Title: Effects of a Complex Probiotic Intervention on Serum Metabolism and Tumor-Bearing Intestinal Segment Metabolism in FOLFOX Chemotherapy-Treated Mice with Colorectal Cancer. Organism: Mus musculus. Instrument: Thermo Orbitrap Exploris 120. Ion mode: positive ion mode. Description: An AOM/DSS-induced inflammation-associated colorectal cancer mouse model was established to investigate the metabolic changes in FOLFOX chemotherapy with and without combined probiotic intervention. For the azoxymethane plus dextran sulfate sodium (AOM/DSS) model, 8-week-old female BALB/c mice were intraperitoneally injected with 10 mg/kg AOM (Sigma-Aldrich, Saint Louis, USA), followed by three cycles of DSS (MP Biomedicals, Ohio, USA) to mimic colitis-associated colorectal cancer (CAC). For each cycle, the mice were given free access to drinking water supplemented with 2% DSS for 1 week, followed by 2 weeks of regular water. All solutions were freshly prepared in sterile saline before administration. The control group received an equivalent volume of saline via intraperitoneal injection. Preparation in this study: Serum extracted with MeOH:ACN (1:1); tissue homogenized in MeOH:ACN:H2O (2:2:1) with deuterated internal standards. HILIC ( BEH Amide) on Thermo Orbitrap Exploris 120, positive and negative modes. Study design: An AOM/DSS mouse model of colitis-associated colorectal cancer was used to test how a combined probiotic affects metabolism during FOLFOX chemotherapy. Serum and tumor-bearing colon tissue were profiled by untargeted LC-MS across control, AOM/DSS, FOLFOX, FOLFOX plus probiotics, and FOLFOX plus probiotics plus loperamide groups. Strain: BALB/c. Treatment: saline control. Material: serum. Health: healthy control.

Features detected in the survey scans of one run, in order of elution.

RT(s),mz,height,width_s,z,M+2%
153,155.129,9.1e4,29,-,-
153,139.062,9.1e4,30,-,-
153,103.087,8.6e4,14,-,-
153,216.123,8.1e4,8,-,-
153,124.051,7.7e4,10,-,-
153,169.097,7.0e4,28,-,-
153,141.077,6.8e4,8,-,-
153,141.139,6.8e4,24,-,-
153,580.357,6.6e4,4,-,-
153,187.071,6.4e4,28,-,-
153,183.113,6.4e4,13,-,-
153,189.160,6.2e4,10,-,-
153,183.124,5.8e4,12,-,-
153,211.108,5.7e4,26,-,-
153,158.165,5.7e4,24,-,-
153,74.071,1.4e6,3,-,-
153,217.097,7.2e5,4,1,6
153,127.098,6.2e5,15,1,-
153,360.184,2.7e5,4,-,-
153,89.071,2.6e5,12,-,-
153,84.081,2.0e5,17,-,-
153,254.150,1.4e5,3,-,-
153,180.978,1.1e5,14,-,-
153,174.079,8.6e4,7,-,-
153,105.066,8.5e4,19,-,-
153,182.080,7.7e4,6,-,-
153,198.124,7.7e4,31,-,-
153,266.150,7.1e4,4,-,-
154,192.102,1.3e6,3,-,-
154,89.035,6.8e5,7,-,-
154,129.102,2.3e5,10,-,-
154,144.982,1.9e5,15,-,-
154,231.091,1.5e5,4,-,-
154,112.062,1.3e5,6,-,-
154,205.061,7.0e4,10,-,-
155,579.293,2.9e6,3,1,-
155,597.304,1.8e6,3,1,-
155,191.081,1.4e6,4,1,-
155,175.119,8.6e5,4,-,-
155,103.054,7.5e5,3,-,-
155,619.286,7.0e5,3,1,-
155,203.082,6.6e5,6,1,-
155,149.060,4.3e5,3,-,-
155,614.330,3.6e5,3,-,-
155,131.049,3.3e5,3,-,-
155,484.363,3.0e5,3,-,-
155,337.274,2.6e5,2,-,-
155,85.029,2.5e5,3,-,-
155,176.071,2.5e5,6,-,-
155,244.079,2.5e5,4,-,-
155,193.097,2.3e5,7,-,-
155,375.099,2.2e5,4,-,-
155,260.053,2.1e5,4,-,-
155,359.124,2.0e5,3,-,-
155,358.207,1.9e5,3,-,-
155,167.083,1.7e5,4,-,-
155,173.081,1.6e5,3,-,-
155,200.128,1.2e5,4,-,-
155,402.098,1.1e5,4,-,-
155,337.142,1.1e5,5,-,-
155,289.011,1.1e5,3,-,-
155,156.077,1.0e5,7,-,-
155,162.055,1.0e5,10,-,-
155,234.087,9.5e4,11,-,-
155,133.097,9.0e4,3,-,-
155,446.136,9.0e4,4,-,-
155,91.054,8.7e4,3,-,-
155,386.124,5.8e4,3,-,-
155,197.140,5.8e4,4,-,-
155,327.202,5.8e4,19,-,-
155,345.087,2.2e6,3,1,-
155,369.112,5.7e5,3,-,-
155,264.054,4.4e5,3,-,-
155,171.113,4.0e5,4,-,-
155,555.293,4.0e5,3,-,-
155,210.050,3.9e5,3,-,-
155,148.114,3.6e5,10,-,-
155,256.118,2.5e5,2,-,-
155,245.060,2.5e5,4,-,-
155,248.077,1.9e5,3,-,-
155,254.136,1.9e5,3,-,-
155,229.038,1.9e5,4,-,-
155,286.036,1.5e5,3,-,-
155,282.027,1.5e5,3,-,-
155,213.064,1.5e5,4,-,-
155,226.024,1.5e5,3,-,-
155,111.016,1.2e5,3,-,-
155,203.052,1.2e5,3,-,-
155,118.065,1.1e5,5,-,-
155,233.063,7.0e4,3,-,-
155,284.022,6.0e4,5,-,-
156,261.217,3.3e5,3,-,-
156,333.171,2.3e5,3,-,-
156,402.233,1.4e5,3,-,-
156,113.163,1.3e5,5,-,-
156,549.176,1.3e5,3,-,-
156,316.144,1.2e5,4,-,-
157,243.183,2.0e6,3,-,-
157,270.202,1.7e6,3,-,-
157,243.053,1.2e6,3,-,-
157,245.180,6.1e5,3,-,-
157,249.061,5.2e5,3,-,-
157,335.128,3.9e5,3,-,-
157,265.035,2.1e5,3,-,-
157,408.123,1.9e5,3,-,-
157,132.094,1.9e5,3,-,-
157,430.105,1.0e5,2,-,-
157,588.186,9.1e4,3,-,-
157,136.124,8.8e5,5,1,-
157,146.060,7.3e5,3,-,-
157,170.060,7.1e5,3,-,-
157,100.076,4.7e5,4,-,-
157,198.974,4.0e5,3,-,-
157,160.097,3.0e5,3,-,-
157,374.139,2.9e5,3,-,-
157,342.170,2.7e5,3,-,-
157,248.043,2.1e5,4,-,-
157,345.188,1.9e5,3,-,-
157,148.133,1.8e5,5,-,-
157,207.207,1.5e5,3,-,-
157,303.065,1.5e5,4,-,-
157,144.081,1.4e5,6,-,-
157,255.119,1.4e5,9,-,-
157,133.108,1.2e5,4,-,-
157,159.092,1.2e5,3,-,-
157,284.071,1.1e5,3,-,-
157,377.158,1.0e5,3,-,-
157,232.103,8.2e4,5,-,-
157,319.153,8.0e4,3,-,-
157,423.107,7.9e4,3,-,-
157,611.185,7.3e4,37,-,-
157,306.039,7.1e4,3,-,-
157,143.073,6.9e4,3,-,-
157,615.487,6.3e4,7,-,-
157,226.091,5.9e4,7,-,-
158,132.107,4.1e5,4,-,-
158,242.100,3.1e5,4,-,-
158,155.010,2.7e5,3,-,-
158,174.160,2.0e5,6,-,-
158,133.099,1.6e5,4,-,-
158,214.948,1.3e5,3,-,-
158,233.088,1.2e5,3,-,-
158,250.038,9.0e4,4,-,-
158,396.121,7.3e4,3,-,-
158,702.535,6.6e4,8,-,-
159,247.201,2.5e6,3,1,-
159,230.242,1.5e6,3,1,-
159,222.183,3.6e5,3,-,-
159,167.048,2.4e5,8,-,-
159,271.163,1.2e5,3,-,-
159,147.117,9.3e4,8,-,-
159,176.983,7.7e4,8,-,-
159,253.056,5.6e4,3,-,-
159,261.181,2.3e6,3,1,-
159,244.222,1.9e6,3,1,-
159,220.118,1.8e6,3,1,-
159,216.054,7.0e5,3,-,-
159,209.092,6.1e5,6,1,-
159,249.180,3.0e5,3,-,-
159,202.155,2.5e5,4,-,-
159,282.178,2.2e5,3,-,-
159,117.048,2.2e5,2,-,-
159,236.162,1.9e5,3,-,-
159,200.077,1.8e5,3,-,-
159,202.107,1.8e5,3,-,-
159,192.065,1.7e5,5,-,-
159,299.137,1.6e5,3,-,-
159,234.027,1.0e5,3,-,-
159,191.150,9.9e4,3,-,-
159,184.097,9.0e4,3,-,-
159,126.136,7.8e4,3,-,-
159,375.143,7.2e4,3,-,-
159,441.240,6.3e4,7,-,-
160,266.203,1.6e6,3,1,-
160,283.163,1.0e6,3,-,-
160,338.150,6.7e5,3,1,-
160,149.125,2.0e5,4,-,-
160,459.251,1.9e5,8,1,-
160,234.127,1.8e5,3,-,-
160,165.099,1.7e5,4,-,-
160,182.058,1.5e5,3,-,-
160,476.277,7.9e4,8,-,-
161,247.176,4.7e5,4,-,-
161,292.198,2.2e5,5,-,-
161,337.187,1.7e5,3,-,-
161,307.122,1.3e5,3,-,-
161,141.005,1.2e5,15,-,-
161,107.967,7.7e4,4,-,-
161,457.233,6.2e4,8,-,-
161,176.139,8.5e5,6,1,-
161,177.135,3.8e5,4,-,-
161,244.177,3.2e5,4,-,-
161,435.251,1.4e5,8,-,-
161,206.150,1.2e5,5,-,-
161,104.120,8.2e4,7,-,-
161,273.135,7.7e4,4,-,-
162,202.119,1.0e6,6,1,-
162,180.978,1.4e5,8,-,-
162,159.113,1.1e5,14,-,-
162,452.277,1.1e5,9,-,-
